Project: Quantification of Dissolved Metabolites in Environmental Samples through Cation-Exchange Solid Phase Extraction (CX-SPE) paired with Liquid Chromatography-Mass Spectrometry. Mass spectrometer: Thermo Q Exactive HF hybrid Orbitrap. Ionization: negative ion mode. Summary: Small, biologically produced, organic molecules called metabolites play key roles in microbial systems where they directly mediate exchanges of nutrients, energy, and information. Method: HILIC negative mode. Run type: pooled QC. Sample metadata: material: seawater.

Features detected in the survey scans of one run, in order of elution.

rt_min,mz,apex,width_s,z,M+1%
21.54,84.008,2.1e5,8,-,-
21.54,117.020,2.0e5,6,-,-
21.54,109.003,1.9e5,5,-,-
21.54,141.030,1.8e5,14,-,-
21.54,132.020,1.6e5,9,-,-
21.54,127.014,1.6e5,4,-,-
21.54,153.030,1.5e5,5,-,-
21.54,149.035,1.5e5,5,-,-
21.54,139.014,1.5e5,4,-,-
21.54,72.008,1.3e5,72,-,-
21.54,168.041,1.3e5,14,-,-
21.54,180.041,1.3e5,7,-,-
21.54,126.019,1.2e5,7,-,-
21.54,155.046,1.2e5,21,-,-
21.54,136.014,1.2e5,6,-,-
21.54,182.057,1.2e5,7,-,-
21.54,121.003,1.1e5,6,-,-
21.54,144.020,1.1e5,5,-,-
21.54,141.020,9.7e4,4,-,-
21.54,167.046,9.3e4,6,-,-
21.54,189.041,9.2e4,33,-,-
21.54,166.025,9.2e4,6,-,-
21.54,112.998,9.0e4,36,-,-
21.54,88.003,8.9e4,35,-,-
21.54,96.019,8.5e4,5,-,-
21.54,194.057,8.1e4,7,-,-
21.54,148.015,7.7e4,7,-,-
21.54,207.052,7.4e4,8,-,-
21.54,165.030,7.2e4,5,-,-
21.54,124.002,6.5e4,10,-,-
21.54,102.019,6.5e4,12,-,-
21.54,154.025,6.4e4,19,-,-
21.54,170.057,6.4e4,5,-,-
21.54,174.031,4.4e4,7,-,-
21.54,175.026,4.2e4,7,-,-
